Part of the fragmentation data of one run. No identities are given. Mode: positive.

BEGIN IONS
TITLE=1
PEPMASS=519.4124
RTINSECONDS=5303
501.4912 100
502.4827 43
503.3734 38
460.1694 18
434.4597 15
384.1254 15
461.2790 14
263.3307 14
459.5489 13
256.0148 13
487.5606 13
484.1843 12
283.3479 12
389.1971 12
383.2364 10
462.4228 10
393.3761 9
431.3892 8
483.5623 8
463.3438 7
405.1674 7
427.0778 7
420.7026 7
401.1338 7
392.3571 6
457.6596 6
473.5140 6
445.2510 5
END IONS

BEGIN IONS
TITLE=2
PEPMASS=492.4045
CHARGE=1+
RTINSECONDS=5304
447.3103 100
475.3772 68
433.2586 56
270.2219 40
474.3814 35
436.2367 25
465.4467 24
432.1706 21
461.2661 20
411.3072 19
307.1533 16
404.8772 15
407.0895 15
372.2524 14
456.2009 13
455.1508 11
484.4256 10
301.1841 10
449.4842 10
308.3820 9
303.2551 9
175.1489 9
356.1609 9
348.1769 9
338.3714 9
413.2324 9
183.1425 8
399.3502 8
END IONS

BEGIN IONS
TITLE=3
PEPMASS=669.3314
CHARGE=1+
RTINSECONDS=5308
295.1917 100
652.3854 79
651.6533 28
340.0544 26
552.6247 21
311.2921 12
283.3065 11
277.2165 6
436.1056 5
550.8173 4
437.0426 4
609.2787 3
533.3588 2
367.3654 2
623.3518 2
235.2372 2
538.8464 2
299.2227 2
609.8928 2
295.8215 2
513.8804 2
125.1694 2
391.0662 2
571.5779 2
539.5826 2
583.9797 2
625.7130 2
317.3045 2
END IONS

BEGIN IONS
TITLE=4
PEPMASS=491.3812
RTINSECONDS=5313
474.4043 100
473.4560 80
435.4153 72
482.9308 52
372.1269 47
432.3127 40
333.3125 30
464.5440 28
481.2269 24
448.2090 24
196.0502 23
460.3082 21
257.2750 19
431.3061 19
480.2953 18
361.1758 15
341.3830 14
369.2963 13
373.2645 12
379.2771 12
407.1763 12
123.1411 11
478.3562 11
224.1113 11
417.0335 10
389.9319 10
450.2094 10
445.6887 10
END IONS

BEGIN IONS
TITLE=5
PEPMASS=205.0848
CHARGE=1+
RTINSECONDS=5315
97.6127 100
203.3734 96
154.3414 93
138.3749 82
105.1101 77
92.2676 77
END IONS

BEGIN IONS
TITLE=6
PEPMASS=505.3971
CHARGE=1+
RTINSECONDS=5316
487.5312 100
497.0268 75
488.2785 57
445.3852 48
478.8058 42
471.1597 37
420.1108 26
423.2705 25
382.3278 22
437.3656 20
305.2579 19
289.3210 17
459.1960 16
420.9297 16
392.9295 16
413.0128 15
387.7447 15
390.1229 15
347.9596 15
417.1835 13
406.4939 13
174.0970 13
447.2761 12
253.1953 12
293.3137 11
166.1245 10
350.3018 10
410.1106 10
END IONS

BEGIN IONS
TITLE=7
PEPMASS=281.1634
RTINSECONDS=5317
151.0271 100
150.0258 87
149.0230 54
264.2377 16
114.8748 12
151.1127 12
221.2230 12
184.0880 12
227.9761 11
END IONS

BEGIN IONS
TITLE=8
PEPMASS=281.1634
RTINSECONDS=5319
207.0349 100
206.0484 48
205.0617 26
263.1772 18
150.0232 12
151.0137 11
264.2288 9
149.0578 8
166.0862 2
253.2193 2
238.7744 2
167.2023 2
181.2133 2
137.1365 2
222.0045 1
221.0793 1
128.0615 1
197.1289 1
164.0875 1
END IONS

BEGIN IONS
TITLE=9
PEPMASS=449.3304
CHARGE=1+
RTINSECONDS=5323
291.2611 100
290.2349 93
141.1391 75
142.1000 55
85.1093 50
289.1627 41
309.3077 40
308.1751 30
143.1356 16
307.3223 10
431.4960 8
391.3255 6
407.3602 5
193.1026 4
371.2213 4
149.0766 3
389.4238 3
318.0146 3
433.1804 3
321.2777 3
168.2052 2
377.1090 2
393.1798 2
405.1328 2
205.1956 2
243.1276 2
398.2095 2
109.0940 2
END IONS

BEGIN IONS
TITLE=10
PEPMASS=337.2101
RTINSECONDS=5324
319.2669 100
278.1452 13
295.1347 11
197.1232 9
278.8713 8
301.2591 7
219.2007 5
191.1493 5
274.8308 5
263.1952 4
155.0928 4
167.0432 3
177.0358 3
95.0972 3
153.1216 3
277.2455 3
305.3051 2
309.9676 2
END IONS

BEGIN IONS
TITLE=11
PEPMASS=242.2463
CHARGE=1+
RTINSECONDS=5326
182.0314 100
143.0032 74
101.1316 62
183.0805 52
196.1800 44
225.1646 39
200.0609 37
156.2029 23
198.1820 18
206.1158 16
166.1772 12
169.0960 12
226.2531 11
70.0905 7
86.0318 6
136.8577 6
185.1866 5
199.1287 5
215.1786 4
57.9428 3
124.0251 3
125.1327 3
87.1060 2
187.0144 2
END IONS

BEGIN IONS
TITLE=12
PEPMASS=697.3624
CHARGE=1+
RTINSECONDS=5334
680.2173 100
323.3597 90
339.9905 29
305.3730 28
580.6857 21
678.6573 14
311.3745 13
552.8425 5
612.0760 5
362.0102 4
639.6089 4
599.5884 4
634.3996 4
641.3362 4
636.6991 3
527.9789 3
637.7590 3
452.8551 3
527.1459 3
139.1220 3
592.3104 3
644.3828 3
612.9387 2
638.6588 2
554.2943 2
593.1890 2
550.6719 2
626.7390 2
END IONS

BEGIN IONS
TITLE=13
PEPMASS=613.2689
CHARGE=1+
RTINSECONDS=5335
596.1416 100
594.7903 14
358.2252 12
339.8745 11
357.0885 8
356.0938 8
529.1160 7
554.4346 7
455.0777 6
553.4354 5
555.5365 5
539.6989 4
531.7719 4
550.7831 4
413.2382 3
375.7084 3
425.3753 3
604.3577 3
557.1808 3
587.0918 3
399.9633 3
380.0364 3
578.6401 3
387.0390 3
314.2998 3
221.1765 3
295.1803 3
385.3140 3
END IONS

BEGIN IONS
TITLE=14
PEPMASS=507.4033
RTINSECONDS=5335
191.1051 100
105.0318 100
230.2411 99
459.1258 98
493.8772 97
219.7674 95
252.0232 93
465.8271 91
164.1471 91
174.1095 90
210.1152 89
92.9520 89
152.8273 88
154.0733 88
112.9262 86
279.1097 83
143.0948 78
END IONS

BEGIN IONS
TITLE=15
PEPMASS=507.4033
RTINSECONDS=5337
448.2583 100
490.4799 72
447.0093 70
371.1090 58
489.5103 54
498.5185 37
395.1316 31
495.3466 31
450.7253 28
477.3951 28
449.3270 26
491.3770 26
137.0466 24
471.8166 23
252.8927 21
362.7855 21
269.2560 15
424.2740 14
224.9480 14
255.1333 13
291.3470 12
261.2617 12
338.1713 12
240.9944 12
464.1568 12
333.0001 11
428.0833 11
434.2525 11
END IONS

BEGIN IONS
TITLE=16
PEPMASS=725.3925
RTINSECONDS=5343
608.8254 100
351.3671 98
708.5182 89
666.5909 44
627.5890 36
707.7361 34
333.3806 31
364.3128 18
339.9384 16
365.3176 14
594.7642 11
471.3200 10
709.4556 9
706.7513 9
640.4282 8
699.7429 8
167.1212 8
722.4030 8
504.4741 7
341.1376 7
716.9443 7
682.4239 7
639.4153 6
579.6634 6
153.1849 5
690.9759 5
717.7186 5
469.1749 5
END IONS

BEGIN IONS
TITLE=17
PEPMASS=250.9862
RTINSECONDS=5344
250.9865 100
241.9864 87
223.9757 26
176.0527 3
167.9926 2
233.1179 2
101.1169 2
104.1018 1
END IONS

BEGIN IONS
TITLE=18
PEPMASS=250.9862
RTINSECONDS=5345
233.1670 100
175.0276 14
122.9506 14
193.1745 10
191.0427 8
168.1700 8
215.1895 7
178.0056 7
182.0600 7
209.1210 6
205.1793 6
234.1383 6
92.9482 5
137.0788 5
129.0826 4
134.1139 4
127.9411 3
113.0177 3
219.1264 3
117.0990 2
235.1125 2
111.1529 2
159.9251 2
165.0816 1
END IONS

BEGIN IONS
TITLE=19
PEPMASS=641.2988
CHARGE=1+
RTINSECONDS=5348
624.3817 100
267.2189 52
623.7090 30
340.0211 24
524.6190 9
249.2692 7
622.6003 5
583.0758 3
165.1483 3
532.7198 3
423.3827 3
369.4088 3
353.1763 2
581.3832 2
513.5598 2
556.1837 2
459.2631 2
206.1935 2
588.8622 2
512.4056 2
453.2756 2
556.8873 2
487.1995 2
509.0558 2
293.2841 2
598.8583 1
559.8567 1
455.7831 1
END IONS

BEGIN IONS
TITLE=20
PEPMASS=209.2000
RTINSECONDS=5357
149.0123 100
191.0383 81
166.9665 46
182.2325 6
167.9055 1
149.8812 1
END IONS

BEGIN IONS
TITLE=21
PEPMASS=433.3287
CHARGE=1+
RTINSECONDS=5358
289.1258 100
275.1666 75
141.1595 74
127.1013 71
85.1152 53
307.2463 29
149.0310 23
293.2304 21
415.3762 6
320.9750 4
322.9255 4
154.1666 4
303.3369 2
373.2090 2
261.3098 2
416.3120 2
375.2311 2
167.0851 2
277.0052 2
209.0251 2
273.3394 2
425.0020 2
345.2093 1
177.1842 1
408.1644 1
329.2281 1
405.1646 1
125.0817 1
END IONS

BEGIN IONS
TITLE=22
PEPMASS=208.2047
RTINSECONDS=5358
208.2051 100
100.1112 1
END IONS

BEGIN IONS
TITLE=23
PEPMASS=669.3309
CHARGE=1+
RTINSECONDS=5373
652.0928 100
295.2362 91
340.0914 24
552.5301 21
550.8613 11
650.5668 9
436.0996 5
584.5640 5
609.6581 4
602.0995 4
311.3458 4
611.4965 4
652.7182 4
125.0652 3
482.6648 2
353.3365 2
524.7319 2
583.4357 2
542.1788 2
207.0963 2
547.5040 2
296.1911 2
627.3610 2
181.2117 2
624.5131 2
532.7651 2
545.6304 1
522.5314 1
END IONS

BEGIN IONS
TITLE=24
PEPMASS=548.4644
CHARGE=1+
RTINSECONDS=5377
530.5435 100
531.5193 77
408.9948 32
466.3444 29
380.0357 27
490.4200 26
539.7234 23
436.8879 22
540.5035 22
270.2047 21
475.2481 21
413.3490 21
491.0311 19
348.3357 18
512.4218 16
211.1093 15
306.1450 14
489.4307 14
488.4588 13
372.3515 13
438.4682 13
518.4995 13
312.2787 13
477.5147 13
464.3580 13
305.1243 12
521.2529 11
426.3657 11
END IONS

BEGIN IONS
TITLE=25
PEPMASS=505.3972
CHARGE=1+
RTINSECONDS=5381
447.3394 100
487.5458 87
497.0462 86
499.1967 64
488.5304 64
461.3910 46
406.4482 29
371.2502 24
417.4069 23
351.4265 22
375.0415 21
448.2975 19
297.0063 17
403.3305 16
420.8923 16
449.2993 15
369.9401 15
275.9717 14
459.5077 13
230.7367 13
445.3582 12
431.3640 10
318.9224 10
489.7513 9
255.1153 8
409.7509 8
268.9714 8
180.2163 7
END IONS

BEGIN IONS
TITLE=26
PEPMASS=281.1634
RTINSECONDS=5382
150.0263 100
151.0275 96
149.0228 68
271.2979 14
END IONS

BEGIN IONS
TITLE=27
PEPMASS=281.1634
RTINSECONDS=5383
207.0746 100
206.0526 45
205.1025 20
150.0409 14
151.0763 13
263.2176 13
264.2399 8
149.0921 8
221.1288 3
95.1301 2
127.1123 2
254.2331 1
123.0479 1
181.0854 1
155.1617 1
238.9250 1
247.1685 1
223.2637 1
184.0756 1
END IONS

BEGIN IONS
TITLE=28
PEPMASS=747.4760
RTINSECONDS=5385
469.3534 100
301.1334 15
606.7107 5
184.0159 4
730.1713 4
470.0109 3
663.0294 1
720.5825 1
611.2211 1
END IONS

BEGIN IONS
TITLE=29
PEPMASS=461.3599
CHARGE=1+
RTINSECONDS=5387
289.0891 100
303.1340 92
141.1181 73
155.1520 54
99.0930 50
85.1193 35
307.1802 32
321.2662 25
148.9949 15
443.3710 4
97.1222 4
403.2641 3
377.1262 2
167.1786 2
289.7001 2
401.2530 2
444.3867 2
453.4448 2
405.3361 1
287.2219 1
426.3887 1
451.8136 1
382.2537 1
END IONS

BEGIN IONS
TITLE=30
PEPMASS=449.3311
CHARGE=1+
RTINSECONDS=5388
290.1773 100
291.2629 97
141.1260 78
142.0963 56
289.2156 41
309.2375 30
143.1266 22
99.1387 22
308.3268 21
431.3731 15
307.2654 6
150.0832 5
293.2195 4
151.0175 4
391.1095 3
407.4305 3
253.2659 3
392.0208 3
249.2929 3
432.1925 3
165.1679 3
442.3062 3
168.0271 2
319.2834 2
408.1975 2
204.1355 2
305.3466 2
371.2896 2
END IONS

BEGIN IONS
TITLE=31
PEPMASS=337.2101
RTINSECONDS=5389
319.2692 100
181.1345 42
207.1954 27
320.1741 19
277.2687 16
295.1925 15
263.2029 14
173.0838 13
291.1161 12
217.9983 11
278.1537 11
129.0711 11
143.0766 10
240.1877 9
195.2320 8
133.0500 7
273.9946 7
197.2124 6
163.1037 6
101.0388 5
97.1163 4
END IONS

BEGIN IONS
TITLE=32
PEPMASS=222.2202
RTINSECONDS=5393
204.2400 100
182.0310 64
161.9930 34
180.9913 30
180.1182 22
173.2184 17
112.0634 15
165.0954 11
176.1048 8
207.1806 7
163.0968 6
152.0914 6
END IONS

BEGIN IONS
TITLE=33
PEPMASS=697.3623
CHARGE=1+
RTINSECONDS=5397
680.4036 100
580.8661 35
340.0912 33
305.3606 30
678.8182 29
311.3530 24
679.7958 22
552.6392 14
423.1770 7
612.6254 5
408.4308 5
441.4771 5
582.2131 5
259.1569 5
468.5677 4
613.2645 4
487.6671 4
151.1514 4
281.1770 4
598.5045 4
689.1698 4
681.2341 4
592.7629 4
677.0659 4
637.5146 3
315.1939 3
610.7781 3
584.5545 3
END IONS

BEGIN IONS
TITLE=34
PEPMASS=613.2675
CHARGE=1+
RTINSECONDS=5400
596.0614 100
239.3043 26
340.1441 17
356.2931 6
527.9797 5
594.6702 5
358.1027 4
412.4713 4
447.5419 4
526.3182 4
511.7102 4
342.2289 4
515.5598 3
357.3529 3
577.3469 3
579.9443 3
555.6544 3
554.4138 3
340.9339 2
252.2751 2
478.1082 2
586.6802 2
381.1598 2
552.2861 2
440.9416 2
489.4312 2
329.2699 2
570.0669 2
END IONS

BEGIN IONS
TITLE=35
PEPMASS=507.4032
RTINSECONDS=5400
243.0145 100
191.1056 81
459.4379 61
488.7642 60
235.7389 57
END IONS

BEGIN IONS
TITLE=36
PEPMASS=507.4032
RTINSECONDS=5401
395.2005 100
489.5655 92
490.4047 70
423.1459 64
447.3694 60
422.2146 51
420.9327 48
357.8082 47
252.9846 39
371.3532 38
495.4802 37
488.9057 35
315.9234 34
291.3126 31
311.2259 30
349.4317 28
139.0968 25
277.1820 25
367.3562 25
451.2138 24
128.1389 23
359.1472 22
466.4438 20
449.4994 20
328.3733 19
368.3884 19
462.3099 18
271.1001 17
END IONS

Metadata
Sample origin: Homo sapiens
Mass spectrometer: LTQ Orbitrap Velos
Treatment: icMERS-CoV infection
Time: 36 h
Extract: MPLEx chloroform phase (lipids)
Material: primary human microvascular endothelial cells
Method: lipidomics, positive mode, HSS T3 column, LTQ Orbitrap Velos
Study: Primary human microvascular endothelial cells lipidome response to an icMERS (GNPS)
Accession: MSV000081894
